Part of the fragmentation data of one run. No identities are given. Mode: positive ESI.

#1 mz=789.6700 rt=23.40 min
strong (>30%): 184.085
medium (5-30%): 185.058 770.789 771.799
weak (<5%): 186.052

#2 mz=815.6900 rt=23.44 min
strong (>30%): 184.099 797.826
medium (5-30%): 185.072 186.087
weak (<5%): 796.952

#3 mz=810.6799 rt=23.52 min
strong (>30%): 184.073 626.582 627.587 750.575 751.579
medium (5-30%): 146.981
weak (<5%): 124.999 185.077 262.252 263.256 264.269 278.283 586.590 604.602

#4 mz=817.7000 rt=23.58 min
strong (>30%): 184.089
medium (5-30%): 185.048 186.051 757.734 761.720 774.798 788.797 798.835 799.808
weak (<5%): 503.421 630.798 758.851

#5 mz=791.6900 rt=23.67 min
strong (>30%): 184.065 666.721 667.705
medium (5-30%): 185.051 772.743 773.728
weak (<5%): 186.091 731.652

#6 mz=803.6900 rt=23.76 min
strong (>30%): 184.051
medium (5-30%): 184.980 784.719 785.717
weak (<5%): 186.041

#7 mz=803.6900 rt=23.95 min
strong (>30%): 184.105
medium (5-30%): 185.066 784.848 785.830

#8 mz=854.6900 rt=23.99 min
strong (>30%): 184.120
medium (5-30%): 185.069 794.788 795.795
weak (<5%): 186.086

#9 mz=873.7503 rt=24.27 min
strong (>30%): 635.576 690.339 814.843 837.943 838.857 856.021 856.879
medium (5-30%): 184.108 309.347 526.424 590.501 599.633 602.670 634.296 688.750 743.906 812.063 813.310 815.839 844.044 844.940 855.056

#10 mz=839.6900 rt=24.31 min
strong (>30%): 655.618 656.622 780.613
medium (5-30%): 146.982 654.615 779.610
weak (<5%): 616.628 634.640 839.690

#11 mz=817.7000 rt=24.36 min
strong (>30%): 184.109 799.787
medium (5-30%): 185.083 186.079

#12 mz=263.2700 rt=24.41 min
strong (>30%): 132.138
weak (<5%): 104.992 146.154

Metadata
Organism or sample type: Homo sapiens
MS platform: LTQ Velos ETD
Study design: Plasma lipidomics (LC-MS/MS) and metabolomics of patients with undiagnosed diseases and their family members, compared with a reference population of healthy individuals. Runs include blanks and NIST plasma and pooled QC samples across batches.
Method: LC-MS/MS lipidomics, positive mode
Material: blood plasma
Project: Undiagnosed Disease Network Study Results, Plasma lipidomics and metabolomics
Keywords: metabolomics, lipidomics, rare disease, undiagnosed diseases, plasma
